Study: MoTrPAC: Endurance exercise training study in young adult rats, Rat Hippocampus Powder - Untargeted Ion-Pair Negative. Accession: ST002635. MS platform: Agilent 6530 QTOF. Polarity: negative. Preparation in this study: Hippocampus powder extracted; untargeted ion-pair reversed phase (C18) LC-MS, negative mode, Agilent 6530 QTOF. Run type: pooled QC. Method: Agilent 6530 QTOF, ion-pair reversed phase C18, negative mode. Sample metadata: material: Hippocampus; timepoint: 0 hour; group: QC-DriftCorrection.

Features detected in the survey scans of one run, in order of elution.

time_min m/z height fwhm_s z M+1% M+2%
15.00 776.277 1.9e3 5 - - -
15.00 1115.188 1.8e3 7 1 43 -
15.00 667.624 1.7e3 7 - - -
15.00 943.106 1.5e3 3 - - -
15.00 552.326 1.5e3 9 - - -
15.00 925.164 1.4e3 4 - - -
15.00 711.323 1.3e3 5 - - -
15.00 472.003 1.2e3 7 - - -
15.00 692.309 1.1e3 9 - - -
15.00 787.612 1.1e3 7 1 57 -
15.00 312.172 1.0e3 7 - - -
15.00 665.093 9.7e2 7 - - -
15.02 470.261 3.2e3 7 - - -
15.02 557.290 3.0e3 4 1 57 -
15.02 540.333 1.7e3 6 - - -
15.02 663.324 1.6e3 5 - - -
15.02 822.611 1.6e3 7 - - -
15.02 621.306 1.6e3 4 - - -
15.02 297.153 1.3e3 7 - - -
15.02 1053.339 1.3e3 5 1 62 -
15.02 143.991 1.2e3 7 - - -
15.02 497.316 1.1e3 7 - - -
15.04 362.238 3.6e3 6 - - -
15.04 591.293 2.4e3 5 - - -
15.04 660.349 2.1e3 7 1 40 -
15.04 1040.037 2.1e3 7 - - -
15.04 476.280 1.9e3 5 - - -
15.04 882.532 1.9e3 7 - - -
15.04 575.375 1.9e3 7 - - -
15.04 764.223 1.8e3 5 - - -
15.04 823.614 1.6e3 7 - - -
15.04 1052.621 1.3e3 5 - - -
15.04 543.307 1.3e3 7 - - -
15.04 668.627 1.3e3 7 - - -
15.04 542.302 1.1e3 6 - - -
15.04 1124.651 1.1e3 5 - - -
15.04 657.277 1.0e3 6 - - -
15.05 666.298 3.2e3 6 1 46 -
15.05 337.206 2.6e3 5 - - -
15.05 570.328 2.4e3 7 - - -
15.05 494.332 2.4e3 7 - - -
15.05 836.253 2.1e3 6 1 33 -
15.05 421.205 1.8e3 5 - - -
15.05 493.338 1.8e3 7 - - -
15.05 751.276 1.7e3 6 1 47 -
15.05 921.231 1.7e3 5 - - -
15.05 858.531 1.5e3 5 - - -
15.05 519.367 1.3e3 4 - - -
15.05 396.146 1.1e3 7 - - -
15.05 799.430 1.1e3 7 - - -
15.05 967.510 1.0e3 5 - - -
15.07 682.284 4.2e3 4 - - -
15.07 59.015 3.3e3 7 - - -
15.07 679.305 2.4e3 7 - - -
15.07 130.944 2.4e3 7 - - -
15.07 389.309 2.2e3 7 1 31 -
15.07 594.132 2.0e3 6 - - -
15.07 727.377 1.9e3 10 1 62 -
15.07 679.111 1.7e3 5 - - -
15.07 767.261 1.7e3 4 - - -
15.07 1184.699 1.5e3 6 - - -
15.07 1103.999 1.4e3 7 - - -
15.07 565.278 1.3e3 4 - - -
15.07 475.330 1.2e3 6 - - -
15.07 1006.209 1.2e3 6 - - -
15.07 955.972 1.2e3 7 - - -
15.07 868.560 1.2e3 5 - - -
15.07 526.458 1.1e3 7 - - -
15.07 849.203 1.1e3 5 - - -
15.07 797.418 1.0e3 6 - - -
15.07 584.344 1.0e3 5 - - -
15.07 1019.020 9.7e2 5 - - -
15.09 405.261 3.9e3 4 - - -
15.09 983.994 3.8e3 7 - - -
15.09 647.320 3.3e3 6 - - -
15.09 730.620 2.9e3 7 - - -
15.09 810.599 2.5e3 7 - - -
15.09 701.296 2.3e3 6 - - -
15.09 681.300 1.6e3 4 - - -
15.09 727.642 1.6e3 7 1 67 -
15.09 977.501 1.5e3 7 - - -
15.09 882.615 1.5e3 6 - - -
15.09 708.407 1.4e3 5 - - -
15.09 656.831 1.3e3 7 2 101 -
15.09 401.898 1.1e3 5 - - -
15.12 711.330 1.8e3 8 1 53 -
15.14 1067.104 3.8e3 6 1 42 -
15.14 1137.542 3.2e3 4 - - -
15.14 143.980 3.0e3 3 - - -
15.14 424.145 3.0e3 6 - - -
15.14 388.224 2.5e3 4 - - -
15.14 573.381 2.3e3 7 1 52 -
15.14 626.298 2.2e3 3 - - -
15.14 714.166 2.0e3 4 - - -
15.14 629.197 2.0e3 5 - - -
15.14 679.059 1.9e3 4 - - -
15.14 401.868 1.4e3 6 - - -
15.14 569.278 1.3e3 6 - - -
15.14 787.552 1.2e3 6 - - -
15.14 471.967 1.2e3 6 - - -
15.14 644.258 1.1e3 5 - - -
15.14 646.328 1.0e3 15 - - -
15.14 809.220 1.0e3 6 - - -
15.15 982.135 4.2e3 6 1 41 -
15.15 607.216 4.0e3 5 - - -
15.15 494.261 3.5e3 5 1 31 -
15.15 764.164 3.1e3 6 1 26 -
15.15 591.247 2.8e3 6 - - -
15.15 728.224 2.7e3 6 - - -
15.15 1152.076 2.6e3 6 1 40 -
15.15 730.566 2.6e3 6 - - -
15.15 1004.542 2.4e3 5 1 63 26
15.15 721.279 2.3e3 4 - - -
15.15 764.028 2.1e3 5 - - -
15.15 604.361 2.1e3 10 - - -
15.15 724.248 2.0e3 6 1 41 -
15.15 835.470 1.9e3 4 - - -
15.15 341.177 1.8e3 4 - - -
15.15 545.263 1.8e3 4 - - -
15.15 575.330 1.7e3 6 - - -
15.15 480.273 1.6e3 4 - - -
15.15 806.436 1.5e3 4 - - -
15.15 727.535 1.5e3 6 - - -
15.15 1089.515 1.4e3 4 - - -
15.15 632.301 1.3e3 5 - - -
15.15 1104.050 1.3e3 4 - - -
15.15 1004.414 1.1e3 4 - - -
15.15 806.245 1.1e3 6 - - -
15.15 799.139 9.9e2 4 - - -
15.17 679.195 4.1e3 6 - - -
15.17 983.919 3.9e3 6 - - -
15.17 381.203 3.0e3 5 - - -
15.17 849.135 2.8e3 6 - - -
15.17 470.226 2.8e3 6 1 28 -
15.17 389.280 2.6e3 6 - - -
15.17 934.105 2.3e3 6 - - -
15.17 1019.077 2.0e3 5 - - -
15.17 810.537 2.0e3 6 - - -
15.17 729.337 1.9e3 6 1 64 -
15.17 1039.959 1.7e3 6 - - -
15.17 1166.607 1.7e3 6 - - -
15.17 493.300 1.6e3 6 - - -
15.17 646.318 1.5e3 7 1 28 -
15.17 676.222 1.3e3 5 - - -
15.17 657.227 1.2e3 4 - - -
15.17 468.993 1.2e3 6 - - -
15.17 673.246 1.1e3 5 - - -
15.17 848.999 1.1e3 5 - - -
15.17 561.310 9.9e2 5 - - -
15.17 765.334 9.8e2 4 - - -
15.17 726.366 9.6e2 5 - - -
15.19 826.722 2.3e3 6 - - -
15.19 130.935 1.7e3 6 - - -
15.19 740.377 1.7e3 4 - - -
15.19 1081.637 1.6e3 8 - - -
15.19 571.811 1.4e3 6 - - -
15.19 486.838 1.4e3 6 - - -
15.19 981.948 1.3e3 6 - - -
15.19 553.965 1.2e3 6 - - -
15.19 709.312 1.2e3 6 - - -
15.19 316.897 1.0e3 6 - - -
15.19 1023.407 1.0e3 5 - - -
15.19 963.446 9.9e2 6 - - -
15.20 743.351 2.8e3 4 1 43 -
15.20 741.339 2.1e3 6 - - -
15.20 656.782 1.9e3 6 - - -
15.20 723.327 1.3e3 11 - - -
15.20 528.435 1.1e3 6 - - -
15.20 611.225 1.0e3 6 - - -
15.20 660.299 1.0e3 6 - - -
15.24 543.326 2.4e3 4 - - -
15.24 461.289 2.0e3 12 - - -
15.25 669.318 3.1e3 5 - - -
15.25 1104.683 2.7e3 4 - - -
15.25 389.309 2.6e3 24 - - -
15.25 674.377 2.0e3 5 - - -
15.25 652.383 1.9e3 7 - - -
15.25 671.395 1.5e3 5 - - -
15.25 566.347 1.2e3 5 - - -
15.25 493.337 1.2e3 7 - - -
15.25 760.426 1.2e3 7 - - -
15.25 706.391 1.0e3 7 - - -
15.25 1026.320 1.0e3 10 - - -
15.27 1004.337 4.3e3 7 1 48 22
15.27 613.287 2.5e3 5 - - -
15.27 720.405 1.8e3 9 - - -
15.27 362.195 1.7e3 6 - - -
15.27 622.234 1.7e3 7 - - -
15.27 301.217 1.6e3 4 - - -
15.27 707.212 1.5e3 5 - - -
15.27 753.387 1.5e3 8 1 43 -
15.27 727.643 1.3e3 18 - - -
15.27 734.424 1.0e3 5 - - -
15.27 506.328 1.0e3 6 - - -
15.27 526.457 1.0e3 6 - - -
15.27 441.224 9.8e2 4 - - -
15.27 1182.712 9.8e2 6 - - -
15.29 1019.649 2.6e3 7 1 54 -
15.29 1023.643 2.4e3 5 1 53 -
15.29 359.220 2.0e3 5 - - -
15.29 610.314 1.3e3 14 - - -
15.29 1077.698 1.2e3 10 - - -
15.29 619.262 1.1e3 10 - - -
15.29 530.313 9.9e2 4 - - -
15.29 1118.565 9.8e2 7 - - -
15.29 857.528 9.7e2 7 - - -
15.30 534.281 4.1e3 6 - - -
15.30 970.135 3.9e3 6 1 30 -
15.30 1032.592 3.8e3 5 1 32 -
15.30 277.217 3.8e3 6 - - -
15.30 950.385 2.8e3 6 1 54 -
15.30 309.204 2.3e3 5 - - -
15.30 528.474 1.9e3 16 - - -
15.30 570.333 1.6e3 9 1 49 -
15.30 1041.632 1.5e3 6 - - -
15.30 834.529 1.1e3 13 - - -
15.30 161.093 1.1e3 13 - - -
15.30 616.288 1.1e3 6 - - -
15.30 141.017 1.1e3 9 - - -
15.32 724.302 3.9e3 9 1 38 -
15.32 1131.681 3.5e3 6 1 53 19
15.32 605.478 2.5e3 4 1 52 -
15.32 806.303 2.4e3 9 1 44 -
15.32 807.508 2.3e3 5 - - -
15.32 803.330 2.1e3 9 1 46 -
15.32 1034.609 1.8e3 5 - - -
15.32 804.537 1.8e3 4 - - -
15.32 312.178 1.8e3 7 - - -
15.32 391.208 1.4e3 6 - - -
15.32 1031.635 1.3e3 8 - - -
15.32 624.319 1.3e3 9 - - -
15.32 394.181 1.2e3 5 - - -
15.32 112.986 1.2e3 10 - - -
15.34 143.992 2.9e3 12 - - -
15.34 540.333 2.5e3 6 - - -
15.34 990.584 1.8e3 7 1 45 -
15.34 987.607 1.5e3 6 1 62 -
15.34 1052.334 1.4e3 9 1 82 -
15.34 888.306 1.3e3 9 - - -
15.34 487.341 1.3e3 7 - - -
15.34 710.423 1.2e3 8 - - -
15.34 800.354 1.1e3 6 - - -
15.34 622.340 1.1e3 7 - - -
15.34 891.279 1.1e3 9 - - -
15.35 1152.162 3.7e3 11 1 29 -
15.35 1045.665 3.2e3 7 1 75 -
15.35 946.555 2.4e3 5 - - -
15.35 809.284 2.3e3 12 1 56 -
15.35 1067.647 2.3e3 6 1 37 -
15.35 899.558 2.1e3 6 1 65 -
15.35 943.583 1.8e3 7 - - -
15.35 321.211 1.7e3 5 - - -
15.35 282.252 1.7e3 7 - - -
15.35 806.501 1.6e3 10 - - -
15.35 485.281 1.5e3 6 - - -
15.35 1152.628 1.3e3 11 1 86 -
15.37 484.365 2.3e3 7 - - -
15.37 902.533 1.7e3 7 - - -
15.37 506.290 1.6e3 9 - - -
15.37 858.505 1.6e3 8 - - -
15.37 742.272 1.4e3 10 - - -
15.37 822.610 1.4e3 11 1 72 -
15.37 566.366 1.3e3 6 - - -
15.37 982.670 1.1e3 9 1 84 -
15.37 682.379 1.1e3 10 - - -
15.37 994.617 1.1e3 5 - - -
15.39 572.317 3.0e3 11 1 43 -
15.39 1058.602 3.0e3 5 1 39 -
15.39 903.583 1.9e3 7 1 48 -
15.39 569.340 1.8e3 11 - - -
15.39 855.532 1.7e3 5 - - -
15.39 1143.582 1.3e3 8 1 109 -
15.39 950.588 1.2e3 5 1 64 -
15.39 594.342 1.2e3 9 - - -
15.39 894.255 1.1e3 11 - - -
15.39 827.249 1.1e3 13 - - -
15.39 561.300 1.1e3 7 - - -
15.39 928.486 1.1e3 15 - - -
15.40 1075.692 3.7e3 12 1 60 -
15.40 999.642 3.5e3 6 1 88 25
15.40 859.558 2.5e3 7 1 50 -
15.40 733.226 2.0e3 8 - - -
15.40 862.536 1.9e3 5 - - -
15.40 815.536 1.5e3 6 - - -
15.40 1160.672 1.4e3 8 1 48 43
15.40 767.476 1.4e3 7 - - -
15.40 713.401 1.3e3 6 - - -
15.40 906.565 1.2e3 7 - - -
15.40 699.385 1.2e3 10 1 51 -
15.42 421.292 3.5e3 6 - - -
15.42 529.313 3.3e3 8 - - -
15.42 438.295 3.1e3 5 1 25 -
15.42 648.249 2.8e3 8 1 30 -
15.42 506.323 2.6e3 8 1 52 -
15.42 747.344 2.5e3 7 1 36 -
15.42 556.308 1.8e3 9 - - -
15.42 1101.706 1.7e3 6 1 106 -
15.42 818.204 1.6e3 7 - - -
15.42 816.539 1.6e3 8 - - -
15.42 1071.679 1.4e3 7 - - -
15.42 988.157 1.2e3 7 - - -
15.42 832.514 1.1e3 8 - - -
15.42 679.402 1.0e3 9 - - -
15.44 1189.663 3.8e3 6 1 68 37
15.44 729.386 3.5e3 8 1 50 -
15.44 1093.202 3.3e3 11 1 45 -
15.44 633.353 2.9e3 9 1 50 -
15.44 630.377 2.6e3 9 1 40 -
15.44 631.495 2.1e3 4 - - -
15.44 771.511 1.9e3 7 - - -
15.44 903.181 1.9e3 6 - - -
15.44 395.248 1.6e3 4 - - -
15.44 524.311 1.6e3 7 - - -
15.44 667.624 1.6e3 19 - - -
15.44 417.226 1.5e3 7 - - -
15.44 529.428 1.4e3 11 - - -
15.44 1084.619 1.3e3 6 1 99 -
15.44 833.522 1.0e3 6 - - -
15.44 529.477 1.0e3 16 - - -
15.44 586.340 1.0e3 9 - - -
15.45 335.221 3.7e3 7 - - -
15.45 338.195 3.4e3 8 - - -
15.45 1178.177 3.3e3 11 1 38 -
15.45 420.199 2.0e3 8 - - -
15.45 750.319 1.9e3 9 1 45 -
15.45 744.371 1.9e3 6 1 37 -
15.45 435.252 1.2e3 7 - - -
15.45 507.441 1.1e3 6 - - -
15.45 1049.502 1.0e3 6 - - -
15.45 683.387 1.0e3 12 - - -
15.45 1018.536 1.0e3 4 - - -
15.47 511.306 2.5e3 5 - - -
15.47 933.558 2.3e3 5 1 46 -
15.47 821.435 2.1e3 6 1 63 -
15.47 681.372 2.0e3 6 - - -
15.47 907.540 1.9e3 7 - - -
15.47 930.585 1.5e3 5 1 54 -
15.47 680.411 1.5e3 10 - - -
15.47 566.349 1.4e3 6 - - -
15.48 603.440 3.8e3 5 1 54 -
15.48 655.473 3.3e3 5 - - -
15.48 494.213 3.2e3 6 1 31 -
15.48 491.239 2.9e3 5 1 39 -
15.48 678.399 1.5e3 16 - - -
15.48 576.217 1.4e3 4 - - -
15.48 570.330 1.4e3 19 - - -
15.48 457.400 1.4e3 5 - - -
15.48 509.145 1.2e3 5 - - -
15.48 439.275 1.2e3 7 - - -
15.48 949.534 9.9e2 8 - - -
15.50 984.152 3.8e3 6 1 26 -
15.50 769.275 3.8e3 5 1 31 -
15.50 608.323 2.5e3 8 - - -
15.50 939.230 2.3e3 6 - - -
15.50 725.324 1.9e3 8 1 52 -
15.50 654.363 1.8e3 5 - - -
15.50 1024.209 1.7e3 5 - - -
15.50 1120.670 1.5e3 5 - - -
15.50 1094.654 1.4e3 4 1 45 -
15.50 947.526 1.2e3 9 - - -
15.50 696.380 1.2e3 9 - - -
15.50 312.173 1.0e3 29 - - -
15.52 681.324 2.7e3 4 - - -
15.52 854.254 2.5e3 6 - - -
15.52 1194.161 1.2e3 5 - - -
15.52 592.364 1.1e3 4 - - -
15.53 521.261 3.8e3 8 1 31 -
15.53 579.439 2.5e3 5 - - -
15.53 691.218 2.3e3 6 - - -
15.53 606.238 1.9e3 7 - - -
15.53 738.427 1.7e3 7 1 58 -
15.53 707.387 1.7e3 8 1 69 -
15.53 518.287 1.6e3 6 - - -
15.53 698.389 1.3e3 11 - - -
15.53 725.396 1.3e3 8 - - -
15.53 537.321 1.1e3 4 - - -
15.53 483.301 1.0e3 12 - - -
15.53 630.301 9.8e2 5 - - -
15.53 740.469 9.7e2 9 - - -
15.55 447.309 2.9e3 6 - - -
15.55 909.558 2.5e3 6 1 75 -
15.55 883.542 2.3e3 6 1 63 -
15.55 776.194 1.7e3 6 - - -
15.55 925.541 1.5e3 9 1 80 -
15.55 861.171 1.3e3 6 - - -
15.55 946.149 1.1e3 7 - - -
15.55 968.523 1.1e3 5 - - -
15.57 549.243 3.7e3 9 - - -
15.57 1040.656 2.8e3 5 - - -
15.57 558.165 2.7e3 6 - - -
15.57 637.194 2.2e3 7 - - -
15.57 762.503 2.2e3 5 1 52 -
15.57 881.416 2.0e3 5 - - -
15.57 557.392 1.9e3 7 - - -
15.57 793.460 1.9e3 7 1 65 -
15.57 634.220 1.9e3 6 - - -
15.57 640.169 1.8e3 7 - - -
15.57 726.390 1.6e3 5 - - -
15.57 971.865 1.6e3 9 1 76 -
15.57 643.142 1.5e3 5 - - -
